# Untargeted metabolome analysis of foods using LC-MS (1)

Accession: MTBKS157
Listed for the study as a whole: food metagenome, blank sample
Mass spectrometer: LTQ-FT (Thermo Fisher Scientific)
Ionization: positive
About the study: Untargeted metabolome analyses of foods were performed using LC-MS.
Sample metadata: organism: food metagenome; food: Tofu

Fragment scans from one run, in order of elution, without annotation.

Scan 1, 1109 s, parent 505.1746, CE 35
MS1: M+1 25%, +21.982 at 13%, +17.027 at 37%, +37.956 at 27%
strong (>30%): 325.007 486.971
medium (5-30%): 306.890 400.797 485.157 488.176
weak (<5%): 464.075

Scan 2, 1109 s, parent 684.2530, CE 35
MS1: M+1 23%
strong (>30%): 305.896 326.074 383.205 486.709 506.119

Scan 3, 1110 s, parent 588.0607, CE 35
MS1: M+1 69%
strong (>30%): 544.111
medium (5-30%): 235.147 334.910 364.130 382.086 407.921 425.819 556.414 569.605
weak (<5%): 407.118

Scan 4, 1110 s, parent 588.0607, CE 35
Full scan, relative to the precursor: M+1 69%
strong (>30%): 409.111 426.988
medium (5-30%): 277.049 306.971 336.823 367.024 390.882 396.965 545.135 570.970
weak (<5%): 319.242 382.008 469.046 544.085

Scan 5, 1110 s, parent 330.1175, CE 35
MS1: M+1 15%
strong (>30%): 149.908 167.962
weak (<5%): 137.127 212.891 270.004 288.836 311.934

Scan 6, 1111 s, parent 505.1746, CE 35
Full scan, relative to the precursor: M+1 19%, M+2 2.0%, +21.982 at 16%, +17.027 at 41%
strong (>30%): 324.800 487.084
medium (5-30%): 162.835 288.880 342.901 387.028 460.851 463.745
weak (<5%): 370.707 400.774

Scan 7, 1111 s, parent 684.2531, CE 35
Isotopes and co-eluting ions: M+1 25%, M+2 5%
strong (>30%): 640.953
medium (5-30%): 351.324 488.126 492.518 618.862 625.151

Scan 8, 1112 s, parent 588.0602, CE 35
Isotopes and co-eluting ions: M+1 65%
strong (>30%): 544.015
medium (5-30%): 382.110 407.289 425.142 426.089
weak (<5%): 275.164 364.251 364.935 397.870 408.174 496.223 524.033 527.484 570.129

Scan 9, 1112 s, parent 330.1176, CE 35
strong (>30%): 168.013
medium (5-30%): 150.027 264.214
weak (<5%): 252.014 252.740 270.227 285.889 289.060 311.955 315.969

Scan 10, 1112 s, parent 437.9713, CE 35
strong (>30%): 394.044
weak (<5%): 303.960 347.878 391.910 419.894

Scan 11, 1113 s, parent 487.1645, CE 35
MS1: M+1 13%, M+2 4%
strong (>30%): 324.991
medium (5-30%): 162.916 270.873 396.837 445.945 459.073 469.045
weak (<5%): 144.911 243.032 288.890 306.707 379.005 415.070 466.843

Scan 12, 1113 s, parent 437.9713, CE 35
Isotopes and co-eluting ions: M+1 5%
strong (>30%): 393.976
weak (<5%): 391.803
